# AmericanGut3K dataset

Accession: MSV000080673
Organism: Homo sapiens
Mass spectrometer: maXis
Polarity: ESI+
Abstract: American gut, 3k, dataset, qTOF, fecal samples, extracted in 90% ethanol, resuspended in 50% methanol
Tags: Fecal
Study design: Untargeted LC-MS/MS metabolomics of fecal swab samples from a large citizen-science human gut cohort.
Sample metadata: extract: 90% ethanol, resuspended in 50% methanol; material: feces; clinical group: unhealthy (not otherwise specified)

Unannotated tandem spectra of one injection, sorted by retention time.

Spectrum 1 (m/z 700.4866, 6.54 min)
strong (>30%): 143.1042 171.1367 697.3832 700.4811
medium (5-30%): 227.1984 241.2110 283.2453 697.9310 698.3949 698.4738

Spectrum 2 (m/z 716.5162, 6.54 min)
strong (>30%): 241.2157 325.2707 716.5193
medium (5-30%): 89.0565 133.0853 175.0943 242.2188 309.2795 326.2782 714.5497

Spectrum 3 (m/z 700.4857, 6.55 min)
strong (>30%): 143.1041 171.1362 227.1985 697.3824 700.4885
medium (5-30%): 89.0571 241.2149 697.4401 698.3741 698.4313

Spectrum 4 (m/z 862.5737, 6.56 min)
strong (>30%): 227.1992
medium (5-30%): 133.0848 177.1124 199.1669 228.2036 858.5635 859.5613 862.5791
weak (<5%): 121.0988 131.0839

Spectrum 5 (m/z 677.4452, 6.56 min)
strong (>30%): 677.4453
medium (5-30%): 673.4518 674.4495 675.4666
weak (<5%): 133.0820 144.0825 149.0949 325.2729 674.3948 675.9041

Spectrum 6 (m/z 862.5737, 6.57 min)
strong (>30%): 227.1984 862.5753
medium (5-30%): 133.0813 199.1675 205.1082 228.2044 651.4503 765.5259 845.5315 858.5304

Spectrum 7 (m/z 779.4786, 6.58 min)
strong (>30%): 779.4786
medium (5-30%): 133.0837 227.1980 228.2042 775.5177 776.5209 777.4946
weak (<5%): 171.1141 289.2595 723.3982

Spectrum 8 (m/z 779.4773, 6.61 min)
strong (>30%): 779.4772
medium (5-30%): 227.1981 228.2021 775.5263 777.4977
weak (<5%): 229.2083 325.2762 585.3212 776.5089 776.5557

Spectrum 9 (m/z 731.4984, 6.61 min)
strong (>30%): 227.1997
medium (5-30%): 228.2022 731.4993
weak (<5%): 89.0576 133.0835 205.1033 229.2041 253.2167 728.4999 729.4199

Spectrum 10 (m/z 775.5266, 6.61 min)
strong (>30%): 227.1984 775.5225
medium (5-30%): 133.0845 228.2039
weak (<5%): 89.0557 177.1125 771.4606 773.4808 773.5425

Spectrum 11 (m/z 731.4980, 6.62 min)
strong (>30%): 227.1993
medium (5-30%): 228.2024 731.4998
weak (<5%): 89.0583 133.0823 205.1078

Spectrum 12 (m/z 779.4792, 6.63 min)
strong (>30%): 779.4785
medium (5-30%): 227.1996 228.2029 325.2732 775.5179 776.5286 777.4890
weak (<5%): 89.0588 733.4684 776.4749

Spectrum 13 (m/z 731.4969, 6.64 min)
strong (>30%): 227.1989
medium (5-30%): 228.2034 731.5051
weak (<5%): 229.2023 535.2739 713.4695

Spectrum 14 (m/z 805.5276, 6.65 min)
strong (>30%): 805.5294
medium (5-30%): 89.0581
weak (<5%): 133.0852 227.2003 309.2567 326.2730 729.4167 801.5795 802.5834 803.5300

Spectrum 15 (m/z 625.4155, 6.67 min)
strong (>30%): 227.1987 622.0297
medium (5-30%): 133.0827 228.2006 325.2703 477.9875 540.0089 558.0181 623.0324
weak (<5%): 289.9423

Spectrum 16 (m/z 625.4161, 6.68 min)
strong (>30%): 227.1987 622.0284
medium (5-30%): 133.0849 228.2027 245.9387 255.2332 325.2705 477.9904 540.0056 623.0317

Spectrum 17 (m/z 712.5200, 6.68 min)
strong (>30%): 227.1989 307.2625 325.2724 712.5267
medium (5-30%): 89.0543 133.0841 183.1367 199.1304 308.2637 326.2778

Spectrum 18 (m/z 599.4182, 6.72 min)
strong (>30%): 227.1991
medium (5-30%): 228.2018 255.2312 599.4177
weak (<5%): 133.0828 229.2045 553.3972

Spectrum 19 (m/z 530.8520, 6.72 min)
strong (>30%): 255.2300 529.2962
medium (5-30%): 89.0582 133.0838 256.2319 457.2785 530.8518
weak (<5%): 210.1171 221.1350 522.3308

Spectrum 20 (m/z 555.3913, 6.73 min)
strong (>30%): 227.1988
medium (5-30%): 228.2021 255.2307 555.3945
weak (<5%): 89.0580 133.0818 229.2057 256.2336 509.3705 553.3383

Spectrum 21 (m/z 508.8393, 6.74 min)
strong (>30%): 227.1992 255.2305
medium (5-30%): 89.0573 133.0842 177.1100 228.2019 256.2340 500.3198 500.8292 508.8389

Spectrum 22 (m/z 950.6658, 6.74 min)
strong (>30%): 255.2306 950.6610
medium (5-30%): 89.0575 133.0843 256.2338
weak (<5%): 131.0668 177.1107 257.2417 343.2807 835.4462

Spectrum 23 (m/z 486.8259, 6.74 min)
strong (>30%): 255.2303
medium (5-30%): 89.0581 133.0837 211.2042 256.2338 485.2721 485.3038
weak (<5%): 177.1123 478.3188 486.8206

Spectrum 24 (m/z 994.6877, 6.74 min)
strong (>30%): 255.2302 994.6906
medium (5-30%): 89.0564 133.0834 256.2325
weak (<5%): 134.0857 175.0956 177.1091 257.2392

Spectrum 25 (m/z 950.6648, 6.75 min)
strong (>30%): 255.2309 950.6653
medium (5-30%): 133.0845 256.2338
weak (<5%): 87.0416 89.0573 177.1114 933.6435

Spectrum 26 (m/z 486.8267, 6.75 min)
strong (>30%): 255.2299
medium (5-30%): 89.0574 133.0831 177.1114 211.2040 256.2345 413.2509 485.2707
weak (<5%): 166.0867 478.3177

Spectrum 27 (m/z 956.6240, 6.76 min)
strong (>30%): 956.6219
medium (5-30%): 255.2298 256.2347 952.6775
weak (<5%): 89.0569 257.2380 727.4057 728.4196 953.5176 953.6824

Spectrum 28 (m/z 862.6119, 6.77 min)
strong (>30%): 255.2302 862.6115
medium (5-30%): 89.0575 133.0834 256.2346
weak (<5%): 177.1102 257.2363

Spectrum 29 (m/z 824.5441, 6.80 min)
strong (>30%): 824.5446
medium (5-30%): 255.2306
weak (<5%): 256.2326 257.2375 595.3303 820.5921

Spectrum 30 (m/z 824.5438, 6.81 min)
strong (>30%): 824.5440
weak (<5%): 255.2305 256.2334 257.2379 595.3302 820.5936 821.5937

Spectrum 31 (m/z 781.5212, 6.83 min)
strong (>30%): 779.5144
medium (5-30%): 781.5215

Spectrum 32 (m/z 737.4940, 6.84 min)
strong (>30%): 735.4880
medium (5-30%): 737.4937

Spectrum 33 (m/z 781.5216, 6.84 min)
strong (>30%): 779.5146
medium (5-30%): 781.5219

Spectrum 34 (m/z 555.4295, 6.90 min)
strong (>30%): 255.2305
medium (5-30%): 256.2343 537.4006 555.4294
weak (<5%): 133.0840 538.4045

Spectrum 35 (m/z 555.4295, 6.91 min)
strong (>30%): 255.2304
medium (5-30%): 256.2339 537.4001 555.4304
weak (<5%): 89.0578 133.0835 538.4037

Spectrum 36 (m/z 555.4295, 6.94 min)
strong (>30%): 255.2303
medium (5-30%): 256.2337 537.3994 538.4026 555.4283
weak (<5%): 89.0576 133.0840

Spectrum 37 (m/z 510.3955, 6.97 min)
strong (>30%): 142.0242 255.2304
medium (5-30%): 256.2335 369.3503 370.3557 493.3728 510.3975
weak (<5%): 147.1147 257.2342 494.3782

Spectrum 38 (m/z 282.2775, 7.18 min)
strong (>30%): 282.2753
medium (5-30%): 83.0843 111.1136 114.0876 125.0959 129.0512 142.1274 163.1477 167.1403 242.2890

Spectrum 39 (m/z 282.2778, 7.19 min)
strong (>30%): 282.2807
medium (5-30%): 81.0628 114.0871 162.0816 164.9354 240.2380 242.2859 243.2279 247.2376 251.3054

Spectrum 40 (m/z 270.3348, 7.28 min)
strong (>30%): 88.0819 135.1156 141.1268 151.1452 163.1072 228.2282 231.0470

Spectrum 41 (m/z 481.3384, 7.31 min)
strong (>30%): 283.2634
medium (5-30%): 89.0569 124.0773 131.0687 133.0817 177.1097 269.2516 284.2657 479.3357
weak (<5%): 168.1077

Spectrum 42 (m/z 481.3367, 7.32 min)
strong (>30%): 283.2608
medium (5-30%): 89.0569 133.0840 177.1099 284.2657 479.3351
weak (<5%): 131.0677 221.1360 239.2348 285.2736

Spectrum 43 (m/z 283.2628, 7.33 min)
strong (>30%): 283.2599
medium (5-30%): 85.0956 123.1161 184.1364 186.1542 219.2195 243.2889 248.2464
weak (<5%): 109.0732

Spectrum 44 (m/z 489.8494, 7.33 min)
strong (>30%): 283.2614
medium (5-30%): 89.0575 133.0844 171.1356 239.2337 255.2282 284.2657 488.2911
weak (<5%): 177.1069 221.1338

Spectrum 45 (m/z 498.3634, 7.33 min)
strong (>30%): 283.2618
medium (5-30%): 89.0570 284.2633
weak (<5%): 85.0989 131.0675 133.0819 177.1145 239.2368 333.1865 492.8335

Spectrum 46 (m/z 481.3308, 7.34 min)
strong (>30%): 283.2620
medium (5-30%): 89.0576 133.0838 177.1130 284.2666
weak (<5%): 124.0804 221.1368 239.2359 285.2741 479.3327

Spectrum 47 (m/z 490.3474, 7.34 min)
strong (>30%): 283.2619
medium (5-30%): 89.0588 133.0831 171.1373 284.2642 488.2996
weak (<5%): 85.1005 95.0825 239.2345 357.2849

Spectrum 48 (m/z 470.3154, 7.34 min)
strong (>30%): 283.2616
medium (5-30%): 89.0567 133.0827 239.2330 284.2663
weak (<5%): 81.0663 95.0836 144.0738 177.1044 240.2396

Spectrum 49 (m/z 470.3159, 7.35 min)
strong (>30%): 283.2632
medium (5-30%): 89.0583 109.1000 239.2377 284.2659
weak (<5%): 81.0685 85.0996 221.2169 240.2393 340.7099

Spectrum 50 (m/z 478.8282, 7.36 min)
strong (>30%): 283.2618
medium (5-30%): 89.0583 133.0847 177.1097 284.2645
weak (<5%): 95.0844 188.1073 239.2341 470.3182

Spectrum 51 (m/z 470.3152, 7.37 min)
strong (>30%): 283.2616
medium (5-30%): 133.0843 177.1104 239.2355 284.2667
weak (<5%): 85.0986 89.0582 221.1400 467.2894 470.3132

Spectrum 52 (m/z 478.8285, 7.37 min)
strong (>30%): 283.2608
medium (5-30%): 89.0576 133.0825 177.1073 284.2671
weak (<5%): 85.0984 188.0986 239.2338 285.2709 351.1994

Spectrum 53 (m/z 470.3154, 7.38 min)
strong (>30%): 283.2619
medium (5-30%): 89.0563 133.0851 188.1032 239.2357 284.2646 470.3179
weak (<5%): 83.0832 85.0984 177.1085

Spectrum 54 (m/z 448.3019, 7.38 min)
strong (>30%): 283.2603
medium (5-30%): 95.0828 98.9797 133.0850 149.1278 171.1370 210.1149 239.2392 240.2360 284.2669

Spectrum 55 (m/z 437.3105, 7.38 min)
strong (>30%): 283.2614
medium (5-30%): 89.0570 133.0827 155.0947 177.1118 221.1396 284.2601
weak (<5%): 87.0410 120.0761 239.2432

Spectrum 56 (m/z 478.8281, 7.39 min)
strong (>30%): 283.2614
medium (5-30%): 89.0572 133.0835 177.1109 255.2309 284.2645
weak (<5%): 87.0413 97.0980 210.1175 239.2378

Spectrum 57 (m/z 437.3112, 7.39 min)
strong (>30%): 283.2622
medium (5-30%): 89.0581 133.0833 177.1093 284.2674
weak (<5%): 85.0991 87.0402 95.0820 239.2339 285.2605

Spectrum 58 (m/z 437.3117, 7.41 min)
strong (>30%): 283.2617
medium (5-30%): 89.0580 90.0617 98.9825 133.0843 177.1152 284.2621
weak (<5%): 83.0851 87.0411 239.2384

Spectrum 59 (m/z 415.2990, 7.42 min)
strong (>30%): 89.0571 133.0829 283.2624
medium (5-30%): 85.1009 123.1146 177.1100 239.2372 284.2646 413.2615 413.3298

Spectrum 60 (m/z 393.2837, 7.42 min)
strong (>30%): 283.2608
medium (5-30%): 87.0402 89.0575 112.1235 133.0879 161.0638 177.1097 240.2385 251.0870 284.2678

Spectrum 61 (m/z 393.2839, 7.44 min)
strong (>30%): 89.0577 133.0835 283.2608 390.7451
medium (5-30%): 85.0981 95.0847 99.9139 143.1420 284.2667 338.1903

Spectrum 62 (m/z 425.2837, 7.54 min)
strong (>30%): 425.2854
medium (5-30%): 89.0576 95.0797 125.0918 127.1048 147.1005 289.2457 309.2460 336.3266 406.3738

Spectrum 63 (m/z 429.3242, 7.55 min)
strong (>30%): 283.2621
medium (5-30%): 85.0257 103.0357 135.1165 138.9793 166.1371 181.0804 371.2047 373.2707 427.3684

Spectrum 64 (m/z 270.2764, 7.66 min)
strong (>30%): 270.2790
weak (<5%): 97.0989 99.1154 169.1128

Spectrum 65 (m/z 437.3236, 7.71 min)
strong (>30%): 437.3230
medium (5-30%): 98.9788
weak (<5%): 97.0973 131.9866 135.1197 180.1343 268.1781 284.2667 346.3389 435.3169

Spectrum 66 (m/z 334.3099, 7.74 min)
strong (>30%): 110.0560 119.0834 149.1325 150.1256 154.1314 219.2027 253.2411 332.3007

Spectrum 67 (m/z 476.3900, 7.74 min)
strong (>30%): 309.2787 310.2819
medium (5-30%): 187.1266 309.1445 457.3255 457.3988 459.3613 473.8296 474.3305 474.8211

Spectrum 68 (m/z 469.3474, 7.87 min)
strong (>30%): 469.3495
medium (5-30%): 80.0504 81.0666 145.1148 171.1372 227.1936 228.2031 466.2994 466.5480 467.5291

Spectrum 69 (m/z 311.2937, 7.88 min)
strong (>30%): 311.2911
medium (5-30%): 150.1337 151.0952 271.2780 294.1484
weak (<5%): 97.0993 131.0679 251.1409

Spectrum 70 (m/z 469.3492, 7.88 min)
strong (>30%): 469.3528
medium (5-30%): 171.1354 227.2013 289.2830 336.1922 410.1551 466.5308 467.3823 467.5328
weak (<5%): 189.1608

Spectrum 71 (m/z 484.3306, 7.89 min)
strong (>30%): 311.2942 312.2948
medium (5-30%): 81.0669 89.0575 97.0989 133.0855 267.2684 391.1974 481.3508 482.4028

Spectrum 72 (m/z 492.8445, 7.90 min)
strong (>30%): 311.2938
medium (5-30%): 89.0577 133.0835 177.1116 312.2991
weak (<5%): 97.1003 124.0778 171.1387 221.1368 297.2814

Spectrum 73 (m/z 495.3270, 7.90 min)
strong (>30%): 311.2928 495.3225
medium (5-30%): 89.0572 133.0842 177.1095 312.2968 313.2972
weak (<5%): 134.0885 155.0978 221.1380

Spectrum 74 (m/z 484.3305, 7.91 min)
strong (>30%): 311.2925
medium (5-30%): 133.0816 312.2968
weak (<5%): 85.0985 109.1025 177.1106 199.1268 227.2042 377.2189 482.3946

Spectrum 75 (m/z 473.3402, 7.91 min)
strong (>30%): 311.2926
medium (5-30%): 89.0574 133.0829 155.0986 177.1124 221.1389 227.1983 312.2952
weak (<5%): 267.2622 471.3288

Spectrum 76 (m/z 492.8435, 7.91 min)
strong (>30%): 311.2932
medium (5-30%): 89.0570 133.0839 177.1106 312.2972
weak (<5%): 87.0428 155.0943 221.1352 267.2661 297.2747

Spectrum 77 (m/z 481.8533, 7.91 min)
strong (>30%): 311.2925
medium (5-30%): 89.0569 133.0826 227.1989 312.2963 377.2133
weak (<5%): 166.0890 210.1146 254.1373 479.2458

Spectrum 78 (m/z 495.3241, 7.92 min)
strong (>30%): 311.2929 495.3224
medium (5-30%): 89.0572 133.0840 177.1101 312.2964
weak (<5%): 87.0405 95.0833 155.0995 221.1353

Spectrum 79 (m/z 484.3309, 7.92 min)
strong (>30%): 311.2935
medium (5-30%): 89.0565 267.2667 312.2958
weak (<5%): 85.0994 97.0992 133.0836 171.1331 177.1115 313.2971

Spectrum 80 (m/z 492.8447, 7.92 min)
strong (>30%): 311.2925
medium (5-30%): 89.0586 133.0855 177.1103 312.2953
weak (<5%): 87.0409 155.0979 267.2748 297.2793 313.3029

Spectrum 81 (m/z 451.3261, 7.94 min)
strong (>30%): 311.2933
medium (5-30%): 89.0574 95.0837 133.0840 177.1102 312.2957
weak (<5%): 87.0424 90.0589 171.1361 227.1980

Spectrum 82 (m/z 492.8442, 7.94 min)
strong (>30%): 311.2924
medium (5-30%): 89.0584 133.0842 177.1110 221.1397 312.2980
weak (<5%): 87.0427 131.0673 267.2715 313.3017

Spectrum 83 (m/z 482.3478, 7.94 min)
strong (>30%): 311.2928
medium (5-30%): 89.0568 267.2695 312.2950
weak (<5%): 81.0693 166.0903 177.1096 227.2031 480.3064 480.5588

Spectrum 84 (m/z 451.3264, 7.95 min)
strong (>30%): 311.2930
medium (5-30%): 85.0998 89.0567 133.0837 171.1387 177.1111 183.1707 221.1359 227.1976 312.2970

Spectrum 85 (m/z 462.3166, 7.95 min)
strong (>30%): 311.2931
medium (5-30%): 89.0576 95.0828 97.0976 133.0844 177.1134 267.2670 312.2952 377.2108
weak (<5%): 283.2583

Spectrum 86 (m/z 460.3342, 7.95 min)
strong (>30%): 311.2920
medium (5-30%): 83.0823 89.0579 95.0835 133.0857 166.0891 177.1095 267.2641 312.2956 313.2997

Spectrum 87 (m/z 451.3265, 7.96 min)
strong (>30%): 133.0831 311.2943
medium (5-30%): 89.0590 97.0983 171.1367 177.1085 227.1981 267.2657 312.2933
weak (<5%): 221.1350

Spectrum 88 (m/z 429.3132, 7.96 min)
strong (>30%): 89.0573 311.2933
medium (5-30%): 111.1136 133.0850 171.1460 175.0999 177.1106 221.1377 227.1968 312.3000

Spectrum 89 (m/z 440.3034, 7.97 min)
strong (>30%): 311.2972
medium (5-30%): 83.0834 111.1112 163.1140 227.2041 256.1713 267.2699 312.3031 353.2139 438.2387

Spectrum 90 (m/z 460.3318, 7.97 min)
strong (>30%): 283.2646 311.2953
medium (5-30%): 83.0834 89.0578 97.0958 133.0824 267.2568 284.2614 309.2827 312.2967

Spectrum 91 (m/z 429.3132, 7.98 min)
strong (>30%): 89.0571 133.0834 311.2952
medium (5-30%): 79.0569 171.1358 177.1133 221.1406 227.1990 312.2986 427.2810

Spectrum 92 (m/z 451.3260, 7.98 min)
strong (>30%): 311.2947 312.2990
medium (5-30%): 81.0677 87.0419 89.0568 133.0822 177.1089 265.1660
weak (<5%): 221.1339 311.2401

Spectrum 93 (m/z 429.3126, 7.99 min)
strong (>30%): 177.1103 311.2948
medium (5-30%): 89.0562 117.0976 133.0823 171.1381 178.1281 227.2031 311.2571 312.2977

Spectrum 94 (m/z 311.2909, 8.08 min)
strong (>30%): 311.2932
weak (<5%): 81.0672 82.0633 83.0822 87.0406 88.0770 95.0851 270.2734 271.2831 271.3257

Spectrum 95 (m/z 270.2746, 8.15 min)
strong (>30%): 270.2779
medium (5-30%): 133.0479 252.2624
weak (<5%): 99.1140 121.0975

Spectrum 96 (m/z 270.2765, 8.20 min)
strong (>30%): 270.2787
medium (5-30%): 85.0981 97.0985 112.1132 179.1795 252.2752
weak (<5%): 111.1166

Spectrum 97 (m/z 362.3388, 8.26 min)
strong (>30%): 362.3407
medium (5-30%): 93.0689 121.0963 314.2035
weak (<5%): 159.0924 182.0860 199.2026 230.2401 268.2649 306.2805

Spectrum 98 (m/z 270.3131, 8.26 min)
strong (>30%): 270.3115
medium (5-30%): 102.0893
weak (<5%): 151.1464 170.0675

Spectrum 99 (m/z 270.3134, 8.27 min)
strong (>30%): 270.3116
medium (5-30%): 85.0966 246.9822

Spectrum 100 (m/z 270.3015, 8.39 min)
strong (>30%): 85.1006 213.1228 229.2288 235.2009
